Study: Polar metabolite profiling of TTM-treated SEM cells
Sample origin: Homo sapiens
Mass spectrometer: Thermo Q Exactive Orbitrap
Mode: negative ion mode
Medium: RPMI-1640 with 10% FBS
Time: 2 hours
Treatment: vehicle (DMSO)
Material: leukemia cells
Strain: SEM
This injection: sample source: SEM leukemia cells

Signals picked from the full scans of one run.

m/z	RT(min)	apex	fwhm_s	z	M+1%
261.025	10.88	4.1e6	21	1	9
135.030	10.90	4.1e8	23	1	5
133.014	10.90	1.5e7	8	-	-
207.014	10.92	1.1e8	22	1	7
415.036	10.92	5.5e6	23	1	16
423.022	10.94	2.8e8	21	1	13
422.026	10.96	6.6e7	22	-	-
136.033	10.98	1.8e7	8	-	-
279.035	10.98	7.0e6	20	-	-
273.025	11.00	1.1e7	14	1	11
176.020	11.02	4.4e6	12	1	5
351.037	11.04	5.6e6	24	1	10
309.046	11.13	6.5e6	16	-	-
221.030	11.13	4.6e6	21	1	10
94.980	11.15	1.2e7	23	-	-
249.025	11.15	5.1e6	20	1	8
305.051	11.17	4.4e6	35	-	-
182.009	11.19	5.6e6	26	1	8
341.072	11.21	5.9e6	13	1	14
136.033	11.23	8.6e6	16	-	-
335.006	11.25	7.5e7	17	1	10
120.002	11.27	1.1e7	6	-	-
334.010	11.29	1.9e7	17	-	-
280.960	11.31	6.1e6	12	-	-
118.998	11.33	3.7e8	17	-	-
75.009	11.33	1.5e7	20	1	3
72.993	11.33	7.7e6	9	-	-
358.938	11.33	5.4e6	12	-	-
149.009	11.37	8.2e6	16	1	6
246.990	11.45	2.2e8	14	1	7
245.993	11.45	5.4e7	14	-	-
263.021	11.45	1.2e7	5	1	7
291.016	11.45	7.3e6	11	1	8
203.000	11.45	7.2e6	14	-	-
159.010	11.45	3.9e6	13	-	-
165.040	11.48	2.6e7	5	-	-
88.988	11.48	1.5e7	4	-	-
335.042	11.48	9.2e6	19	1	13
303.035	11.48	5.1e6	13	1	12
94.980	11.50	1.0e7	21	-	-
337.021	11.52	1.7e7	13	1	11
425.037	11.52	6.0e6	14	-	-
336.025	11.52	4.2e6	14	-	-
279.035	11.54	6.8e6	12	1	9
209.030	11.56	3.6e7	19	1	8
427.053	11.56	5.4e6	14	1	18
88.988	11.58	2.7e8	6	-	-
165.040	11.58	6.3e7	13	1	6
304.995	11.60	1.3e7	12	1	8
88.988	11.62	3.7e8	6	-	-
307.011	11.64	4.5e7	15	1	9
306.015	11.64	1.1e7	15	-	-
179.019	11.64	8.2e6	23	1	6
132.995	11.64	4.0e6	6	-	-
277.000	11.66	8.7e6	15	1	8
233.011	11.66	8.6e6	15	1	6
220.939	11.70	9.9e7	15	1	3
298.916	11.70	4.1e7	14	-	-
148.954	11.70	2.1e7	18	1	2
204.979	11.70	6.6e6	13	1	4
132.995	11.70	4.8e6	8	-	-
88.988	11.72	4.5e8	9	1	2
482.961	11.78	1.1e7	19	1	11
88.988	11.82	2.3e8	7	-	-
219.014	11.83	9.6e6	20	1	9
232.046	11.85	1.0e7	18	1	9
115.003	11.85	4.1e6	8	1	5
88.988	11.99	1.4e8	14	-	-
204.051	12.01	2.0e7	14	1	8
248.041	12.03	4.1e7	15	1	9
153.997	12.07	1.6e7	40	-	-
233.010	12.09	5.1e6	6	-	-
221.030	12.13	2.4e7	15	1	8
191.019	12.19	4.9e7	42	1	7
153.997	12.19	2.3e7	7	-	-
207.014	12.19	3.8e6	21	1	6
94.980	12.25	1.1e7	185	-	-
249.025	12.27	1.0e7	15	1	10
263.021	12.40	5.0e6	7	-	-
319.030	12.42	2.9e7	15	1	13
153.997	12.46	4.0e7	18	1	6
123.999	12.46	4.5e6	27	1	6
197.986	12.48	6.1e7	30	1	8
106.996	12.48	8.4e6	22	1	7
133.014	12.48	3.9e6	17	-	-
117.019	12.58	8.3e6	14	1	5
203.019	12.58	5.9e6	14	1	7
307.030	12.60	2.6e7	14	1	11
129.019	12.60	5.2e6	17	-	-
349.041	12.70	1.1e7	15	-	-
337.041	12.78	2.0e7	19	1	13
135.030	12.80	2.6e7	7	-	-
263.021	12.80	2.0e7	4	-	-
233.011	12.80	1.8e7	6	-	-
279.052	12.80	1.7e7	6	-	-
395.968	12.80	1.4e7	5	-	-
306.985	12.80	1.2e7	5	1	12
351.037	12.80	9.1e6	4	-	-
249.042	12.80	8.5e6	4	-	-
396.960	12.80	7.4e6	5	1	14
